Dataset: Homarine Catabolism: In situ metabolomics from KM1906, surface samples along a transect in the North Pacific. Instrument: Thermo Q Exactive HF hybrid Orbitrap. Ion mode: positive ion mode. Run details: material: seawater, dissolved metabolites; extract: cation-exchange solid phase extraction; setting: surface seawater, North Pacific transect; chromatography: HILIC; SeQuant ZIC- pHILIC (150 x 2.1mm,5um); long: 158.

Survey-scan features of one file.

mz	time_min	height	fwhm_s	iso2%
145.122	1.72	8.8e4	6	-
197.154	1.72	7.2e4	14	-
174.113	1.72	6.9e4	7	-
244.155	1.72	6.5e4	26	-
274.130	1.72	5.8e4	12	-
197.117	1.72	5.6e4	14	-
127.112	1.72	5.2e4	14	-
233.079	1.72	5.2e4	4	-
173.165	1.72	4.1e4	8	-
168.110	1.72	2.6e4	10	-
148.097	1.74	1.4e5	6	-
151.112	1.74	1.1e5	13	-
177.112	1.74	9.0e4	13	-
178.123	1.74	7.8e4	9	-
111.044	1.74	5.5e4	13	-
93.070	1.74	5.2e4	32	-
260.186	1.74	5.1e4	25	-
232.191	1.74	4.9e4	9	-
199.054	1.74	4.0e4	13	-
136.112	1.74	3.9e4	8	-
268.154	1.74	3.8e4	7	-
249.160	1.74	3.7e4	4	-
207.018	1.74	3.5e4	17	-
71.050	1.74	3.4e4	16	-
292.212	1.74	3.3e4	11	-
192.102	1.74	3.1e4	10	-
298.201	1.74	3.0e4	12	-
388.212	1.74	3.0e4	26	-
135.081	1.74	2.8e4	18	-
95.086	1.75	1.3e5	30	-
130.123	1.75	1.0e5	8	-
252.067	1.75	9.4e4	8	-
227.164	1.75	8.7e4	10	-
274.201	1.75	8.6e4	16	-
236.186	1.75	6.8e4	5	-
105.070	1.75	5.9e4	30	-
227.325	1.75	5.1e4	16	-
127.076	1.75	4.8e4	26	-
106.066	1.75	4.5e4	6	-
120.081	1.75	4.2e4	5	-
133.101	1.75	4.0e4	17	-
239.212	1.75	4.0e4	11	-
276.181	1.75	3.9e4	6	-
98.061	1.75	3.8e4	8	-
223.133	1.75	3.6e4	12	-
267.159	1.75	3.5e4	11	-
157.086	1.75	3.5e4	7	-
179.107	1.75	3.4e4	11	-
69.045	1.75	3.3e4	9	-
106.053	1.75	3.1e4	80	-
160.023	1.75	3.1e4	18	-
304.212	1.75	2.6e4	8	-
168.138	1.77	1.3e5	15	-
154.123	1.77	1.2e5	15	-
164.107	1.77	1.1e5	9	-
188.107	1.77	1.0e5	16	-
172.146	1.77	9.6e4	8	-
237.170	1.77	9.0e4	9	-
189.102	1.77	8.4e4	10	-
75.056	1.77	7.0e4	104	-
112.062	1.77	6.9e4	22	-
316.249	1.77	5.8e4	10	-
82.066	1.77	4.7e4	12	-
113.060	1.77	4.2e4	17	-
260.222	1.77	4.1e4	14	-
216.123	1.77	4.0e4	14	-
135.117	1.77	3.8e4	28	-
208.170	1.77	3.8e4	11	-
193.123	1.77	3.8e4	19	-
206.140	1.77	3.1e4	16	-
155.107	1.78	1.4e5	13	-
242.045	1.78	1.2e5	14	-
89.072	1.78	1.1e5	7	-
145.134	1.78	8.4e4	7	-
170.154	1.78	7.3e4	13	-
218.139	1.78	6.9e4	12	-
288.217	1.78	6.8e4	13	-
226.144	1.78	6.2e4	30	-
177.128	1.78	5.4e4	14	-
194.175	1.78	4.7e4	6	-
72.045	1.78	4.7e4	15	-
190.123	1.78	4.4e4	5	-
146.118	1.78	4.4e4	9	-
148.112	1.78	4.3e4	12	-
300.169	1.78	4.0e4	9	-
316.097	1.78	3.4e4	4	-
290.233	1.78	3.3e4	14	-
138.066	1.78	3.0e4	6	-
288.290	1.78	2.6e4	6	-
150.092	1.80	1.4e5	9	-
123.117	1.80	1.3e5	18	-
137.096	1.80	6.5e4	13	-
290.269	1.80	4.9e4	109	-
227.128	1.80	4.7e4	17	-
254.223	1.80	4.7e4	8	-
181.086	1.80	4.0e4	13	-
129.091	1.80	4.0e4	13	-
137.107	1.80	3.7e4	10	-
217.191	1.80	3.6e4	9	-
119.090	1.80	3.3e4	112	-
